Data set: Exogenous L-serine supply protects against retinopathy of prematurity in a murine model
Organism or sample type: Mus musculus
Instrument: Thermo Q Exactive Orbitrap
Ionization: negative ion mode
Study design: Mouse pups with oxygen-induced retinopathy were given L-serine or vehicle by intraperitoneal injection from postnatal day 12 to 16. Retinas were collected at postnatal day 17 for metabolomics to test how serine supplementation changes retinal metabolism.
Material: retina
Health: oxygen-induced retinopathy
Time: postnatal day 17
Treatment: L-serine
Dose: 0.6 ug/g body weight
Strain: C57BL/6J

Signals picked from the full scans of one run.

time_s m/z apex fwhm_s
166 107.0548 3.7e4 96
166 197.9657 3.6e4 28
166 122.0709 3.1e4 14
166 485.0671 2.7e4 8
166 534.4873 2.7e4 12
166 204.9334 1.9e4 15
166 121.0281 1.4e4 12
167 355.2629 8.4e4 14
167 293.0201 6.3e4 14
167 316.0243 4.3e4 10
167 309.2212 4.3e4 14
167 868.5602 3.4e4 8
167 260.8842 3.3e4 8
167 275.0102 3.3e4 14
167 283.3491 1.8e4 10
169 210.9673 2.9e4 12
169 160.0246 2.6e4 40
171 241.2159 7.0e4 14
171 130.9297 6.9e4 17
171 307.2630 5.8e4 12
171 357.2784 4.2e4 12
171 255.1575 4.1e4 11
171 249.1483 3.4e4 10
171 309.2787 3.2e4 20
171 71.0125 2.7e4 30
171 295.0183 2.5e4 10
171 233.9833 2.5e4 21
171 132.9279 2.5e4 15
171 562.5188 2.3e4 15
173 842.5523 9.5e4 25
173 390.2389 8.9e4 10
173 277.2161 5.5e4 11
173 345.2421 4.5e4 9
173 215.9691 4.3e4 9
173 269.2475 4.2e4 14
173 285.2211 4.1e4 20
173 208.9260 4.0e4 11
173 119.9932 4.0e4 17
173 203.8675 3.7e4 26
173 299.2580 2.9e4 10
173 536.5031 2.8e4 17
173 819.5562 2.6e4 38
173 343.2267 2.3e4 8
173 892.5676 2.2e4 17
173 191.0753 2.2e4 37
173 267.2318 2.0e4 12
174 894.5838 9.1e4 32
174 213.1845 8.2e4 8
174 205.1584 6.2e4 10
174 277.1433 5.6e4 12
174 233.1534 5.6e4 12
174 269.2111 4.8e4 12
174 253.0715 4.7e4 9
174 297.2423 4.5e4 10
174 187.9334 3.9e4 12
174 205.8658 3.5e4 25
174 209.1533 3.5e4 12
174 249.1848 3.5e4 9
174 788.5212 3.1e4 32
174 251.2003 3.0e4 10
174 244.1001 2.8e4 7
174 319.2266 2.8e4 9
174 295.1141 2.7e4 9
174 282.1097 2.7e4 37
174 225.1483 1.4e4 10
176 223.1690 9.9e4 10
176 239.0582 6.9e4 10
176 223.0270 6.9e4 10
176 134.0583 5.9e4 40
176 239.1276 3.5e4 8
176 251.9997 3.0e4 7
176 121.0270 2.0e4 28
176 115.9382 1.8e4 42
178 163.1113 5.8e4 10
178 271.2267 4.7e4 12
178 195.1375 3.8e4 10
178 247.0428 3.4e4 7
178 385.1775 2.9e4 8
178 239.1639 2.2e4 9
178 223.1327 2.2e4 9
178 168.0763 2.1e4 48
178 307.1538 2.1e4 8
178 89.0231 2.0e4 17
180 106.0202 1.1e5 14
180 309.1693 1.0e5 10
180 197.1532 9.4e4 10
180 792.5371 9.0e4 28
180 248.0786 8.2e4 12
180 766.5198 6.3e4 27
180 226.1798 5.7e4 10
180 818.5531 5.5e4 27
180 269.9663 5.1e4 13
180 295.1539 4.2e4 9
180 279.1953 3.3e4 7
180 846.5835 3.0e4 56
180 241.1796 2.7e4 7
180 215.1638 2.5e4 8
180 271.9618 2.0e4 8
180 192.1141 1.9e4 7
181 763.5095 5.8e4 37
181 134.0451 3.0e4 22
181 110.0233 1.7e4 26
183 225.1231 1.1e5 10
183 165.9776 7.1e4 10
183 125.8989 6.2e4 54
183 245.9345 5.6e4 10
183 138.0182 2.7e4 10
183 772.5263 2.5e4 41
183 115.0498 2.0e4 28
183 183.1376 1.9e4 8
185 188.1559 9.9e4 8
185 236.1415 8.2e4 8
185 95.0602 4.9e4 102
185 144.0426 3.8e4 28
185 263.0463 3.5e4 15
185 136.8616 3.4e4 35
185 139.0610 3.3e4 28
185 211.1260 3.3e4 8
185 244.1190 2.2e4 36
185 162.0294 2.0e4 26
185 100.6826 1.7e4 57
186 134.8632 7.7e4 15
186 221.7992 7.6e4 13
186 223.7970 7.2e4 16
186 135.9696 6.6e4 12
186 160.1150 6.1e4 6
186 189.1071 5.8e4 8
186 99.0009 5.5e4 12
186 746.5110 5.1e4 44
186 214.1800 4.8e4 8
186 240.0687 4.7e4 8
186 172.1150 3.9e4 6
186 88.4905 2.9e4 26
186 272.1424 2.9e4 8
186 213.1481 2.9e4 10
186 763.5577 2.7e4 24
186 100.6829 2.6e4 14
186 212.1212 2.6e4 6
186 115.5794 2.5e4 21
186 844.5651 2.4e4 29
186 353.9621 2.4e4 32
186 462.3183 2.3e4 10
186 78.3551 2.2e4 12
186 69.9184 2.2e4 54
186 187.2196 2.0e4 10
186 157.3161 1.9e4 29
186 108.0202 1.4e4 8
186 178.0971 1.2e4 25
188 149.0081 1.0e5 8
188 96.9588 9.2e4 10
188 105.0164 8.9e4 7
188 261.0479 8.3e4 15
188 117.0192 8.2e4 25
188 126.0157 5.9e4 8
188 169.1219 5.8e4 7
188 870.5838 5.2e4 58
188 133.0112 5.1e4 7
188 153.0175 4.6e4 7
188 134.8646 4.1e4 28
188 464.3131 4.1e4 21
188 269.1144 3.6e4 19
188 333.1965 3.5e4 7
188 187.0974 3.1e4 51
188 212.0564 3.1e4 59
188 84.7169 2.7e4 39
188 249.0881 2.3e4 43
188 190.0607 2.0e4 23
188 217.0717 2.0e4 20
188 83.0100 1.9e4 26
188 149.0342 1.5e4 16
189 584.3557 8.7e4 20
189 524.2975 6.8e4 16
189 225.7945 4.7e4 15
189 240.0990 3.1e4 17
189 229.9395 2.8e4 7
189 82.9596 2.3e4 15
189 847.5874 2.1e4 23
189 170.9839 2.0e4 7
189 205.1080 1.9e4 23
189 214.0913 1.7e4 20
191 289.1644 1.0e5 7
191 231.9303 6.3e4 13
191 599.3190 5.6e4 15
191 436.2821 5.6e4 16
191 172.1327 5.5e4 6
191 628.3239 4.2e4 18
191 125.8975 4.1e4 59
191 155.1062 3.7e4 8
191 187.1325 3.5e4 12
191 437.2657 3.1e4 20
191 619.2871 3.1e4 14
191 386.2105 2.9e4 7
191 462.2978 2.5e4 17
191 604.3245 1.9e4 12
193 270.1156 6.7e4 6
193 500.2767 5.7e4 15
193 253.1434 1.7e4 8
193 108.0443 1.7e4 15
194 93.0333 7.5e4 104
194 327.1371 3.7e4 6
194 228.2036 3.1e4 15
194 226.1084 2.8e4 140
194 250.0833 1.9e4 23
194 123.0378 1.7e4 19
194 228.0989 1.6e4 13
196 582.3398 3.5e4 16
196 134.0453 2.8e4 13
196 152.0814 2.6e4 23
196 215.0671 2.2e4 18
196 121.0271 1.5e4 20
196 83.0374 1.4e4 30
197 225.1846 9.4e4 10
197 409.2346 8.3e4 16
197 186.0659 2.6e4 23
197 219.0873 2.2e4 16
197 129.0443 1.9e4 18
197 285.2697 1.8e4 10
197 185.0567 1.7e4 7
197 318.8676 1.3e4 13
197 145.0585 1.3e4 23
199 478.2926 4.9e4 13
199 571.2872 4.5e4 15
199 313.1217 3.0e4 5
199 580.3235 1.9e4 7
199 199.1324 1.7e4 13
199 78.9577 1.6e4 13
199 178.0800 1.5e4 17
199 135.0185 1.4e4 11
200 201.1116 6.8e4 5
200 194.9722 4.0e4 14
200 223.1689 3.9e4 7
200 435.2502 3.2e4 13
200 172.9899 2.9e4 7
200 796.5591 1.8e4 23
200 738.5060 1.2e4 10
201 195.9674 8.2e4 18
201 205.8657 6.8e4 11
201 514.2833 5.7e4 7
201 154.9409 4.9e4 50
201 141.0905 3.2e4 7
201 156.9391 3.0e4 36
201 130.9297 3.0e4 9
201 196.9705 2.3e4 14
201 119.0474 2.1e4 19
201 917.4759 1.9e4 14
201 265.1468 1.5e4 22
203 313.1178 1.0e5 5
203 327.2316 8.3e4 6
203 171.1012 7.9e4 7
203 134.0596 6.3e4 6
203 155.0697 5.0e4 5
203 178.0495 4.7e4 6
203 159.1011 4.5e4 8
203 185.1167 4.3e4 7
203 214.9619 4.0e4 11
203 183.1011 3.8e4 6
203 228.1591 3.2e4 8
203 148.0210 3.0e4 5
203 127.8958 2.9e4 60
203 197.1532 2.7e4 6
203 202.1077 2.0e4 16
203 233.9833 1.5e4 10
203 187.1324 1.3e4 6
203 834.5043 1.3e4 6
204 351.9788 7.4e4 7
204 129.0906 6.9e4 6
204 261.0478 6.8e4 6
204 349.9805 5.4e4 10
204 174.0215 4.9e4 8
204 374.2435 4.3e4 7
204 214.0183 2.3e4 11
204 207.0108 2.1e4 11
204 858.5198 1.6e4 10
204 185.0692 1.5e4 14
204 163.0690 1.3e4 14
207 203.8674 8.6e4 11
207 194.8671 4.7e4 15
207 257.0047 3.2e4 15
207 212.8332 3.0e4 17
207 215.8362 2.9e4 45
207 136.8617 2.8e4 17
207 207.8639 1.5e4 8
208 129.0542 7.4e4 21
208 165.0541 5.1e4 26
208 196.8653 4.3e4 15
208 107.9327 3.3e4 11
208 214.8313 2.0e4 12
210 166.0527 1.5e4 18
211 151.0385 1.8e4 20
212 105.9346 6.4e4 44
212 73.0282 1.9e4 22
214 795.5564 7.7e4 50
214 204.9988 4.1e4 46
214 774.5423 3.9e4 39
214 134.0451 3.5e4 11
214 137.0229 2.2e4 16
214 203.8330 1.7e4 11
214 245.1142 1.6e4 34
214 699.4949 1.6e4 8
215 766.5389 7.9e4 32
215 254.9105 3.3e4 13
215 236.0915 2.9e4 24
215 722.5110 2.9e4 57
215 78.3859 2.6e4 16
215 673.4794 1.9e4 27
215 205.1080 1.9e4 36
215 78.3550 1.7e4 20
215 103.0387 1.3e4 13
215 204.9333 1.2e4 29
216 169.9691 6.4e4 12
216 166.9746 6.0e4 13
216 134.0582 5.8e4 8
216 115.0750 5.7e4 41
216 288.0370 4.4e4 13
216 165.0402 2.9e4 9
216 88.4903 2.4e4 12
216 78.3860 2.4e4 18
216 190.0606 1.8e4 40
216 906.1352 1.8e4 28
216 69.9184 1.6e4 25
216 115.5786 1.4e4 20
216 228.0989 1.4e4 15
216 279.6732 1.4e4 25
216 163.1114 1.3e4 18
216 87.7474 1.3e4 14
218 84.7172 3.3e4 12
218 164.9696 2.9e4 14
218 167.9341 2.2e4 8
218 71.0125 2.1e4 9
218 312.0371 1.7e4 9
218 165.9000 1.7e4 8
219 106.0593 1.0e5 20
219 121.0280 4.1e4 12
219 119.9933 3.2e4 9
219 128.9660 3.0e4 124
219 84.7176 2.6e4 12
219 775.5454 2.3e4 24
219 221.9144 2.2e4 12
219 353.9600 2.0e4 17
219 574.9892 1.9e4 10
219 217.8344 1.6e4 48
220 106.0195 9.7e4 6
220 67.0288 3.6e4 24
220 202.1070 3.2e4 23
220 88.4907 2.7e4 19
220 69.9190 2.3e4 23
220 462.3152 2.1e4 18
220 100.6830 2.1e4 25
220 847.5868 2.0e4 35
220 115.5797 2.0e4 24
220 187.2200 1.7e4 32
220 850.6059 1.7e4 30
220 78.3557 1.5e4 8
220 83.0374 1.3e4 38
220 489.9295 1.2e4 12
221 135.0027 5.3e4 23
221 174.0406 2.8e4 13
221 89.0230 2.1e4 25
221 823.5854 1.8e4 19
221 684.2950 1.7e4 5
221 83.0100 1.4e4 63
221 148.0866 1.3e4 9
223 222.0249 4.7e4 44
223 162.9014 4.6e4 10
223 164.8984 2.7e4 11
223 75.0074 2.2e4 13
223 157.3181 1.8e4 24
223 296.1252 1.7e4 25
223 115.5808 1.6e4 12
223 78.3872 1.6e4 26
223 160.0864 1.6e4 111
223 226.5367 1.5e4 27
223 100.6838 1.3e4 7
223 311.8709 1.2e4 15
223 83.8189 1.2e4 12
224 848.6000 9.6e4 42
224 122.0709 4.0e4 22
224 187.0975 3.0e4 9
224 121.0280 3.0e4 6
224 135.0376 2.8e4 23
224 106.0475 2.4e4 16
224 253.1194 2.4e4 25
224 224.9364 2.0e4 18
224 174.0851 1.9e4 15
224 149.0342 1.8e4 14
224 124.0582 1.6e4 38
224 88.4912 1.5e4 74
224 145.0585 1.4e4 48
224 203.0673 1.3e4 24
225 767.5412 3.8e4 32
225 222.9382 3.4e4 23
225 78.3865 2.1e4 17
225 127.8958 1.9e4 16
225 199.0974 1.9e4 65
225 268.0939 1.8e4 29
225 185.0566 1.7e4 38
225 235.0723 1.5e4 7
225 254.1147 1.5e4 42
225 148.9993 1.4e4 10
225 134.0616 1.3e4 9
